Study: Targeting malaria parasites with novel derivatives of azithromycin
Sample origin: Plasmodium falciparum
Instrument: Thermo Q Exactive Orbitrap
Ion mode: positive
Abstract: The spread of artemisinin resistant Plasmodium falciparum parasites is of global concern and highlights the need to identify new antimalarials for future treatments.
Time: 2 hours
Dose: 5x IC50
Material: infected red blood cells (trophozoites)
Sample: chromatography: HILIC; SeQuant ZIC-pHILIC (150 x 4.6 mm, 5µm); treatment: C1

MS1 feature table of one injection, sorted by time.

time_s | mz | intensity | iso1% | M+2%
950 | 216.868 | 1.1e5 | - | -
950 | 138.920 | 7.1e4 | - | -
950 | 110.071 | 4.3e4 | - | -
950 | 276.832 | 3.6e4 | - | -
950 | 128.071 | 3.6e4 | - | -
950 | 344.840 | 3.6e4 | - | -
950 | 232.842 | 3.2e4 | - | -
950 | 96.928 | 2.9e4 | - | -
950 | 303.178 | 2.6e4 | - | -
951 | 322.858 | 3.4e4 | - | -
952 | 757.152 | 3.9e4 | - | -
952 | 340.803 | 2.7e4 | - | -
952 | 310.243 | 2.6e4 | - | -
952 | 177.091 | 2.4e4 | - | -
953 | 688.638 | 7.9e4 | - | -
953 | 234.834 | 4.4e4 | - | -
954 | 196.878 | 1.1e5 | - | -
954 | 250.808 | 4.5e4 | - | -
954 | 491.300 | 4.1e4 | - | -
954 | 180.904 | 3.5e4 | - | -
954 | 717.468 | 3.1e4 | - | -
954 | 370.766 | 3.1e4 | - | -
955 | 212.852 | 1.4e5 | - | -
955 | 348.785 | 3.4e4 | - | -
955 | 658.654 | 3.1e4 | - | -
955 | 214.850 | 3.0e4 | - | -
956 | 158.922 | 1.0e5 | - | -
956 | 430.787 | 7.8e4 | - | -
956 | 688.503 | 7.3e4 | - | -
956 | 275.172 | 5.1e4 | - | -
956 | 278.881 | 4.4e4 | - | -
956 | 332.811 | 4.3e4 | - | -
956 | 221.117 | 3.4e4 | - | -
956 | 414.814 | 2.8e4 | - | -
957 | 294.855 | 1.1e5 | - | -
957 | 333.146 | 8.1e4 | - | -
957 | 446.761 | 6.2e4 | - | -
957 | 626.740 | 5.5e4 | - | -
957 | 392.831 | 5.2e4 | - | -
957 | 204.006 | 3.7e4 | - | -
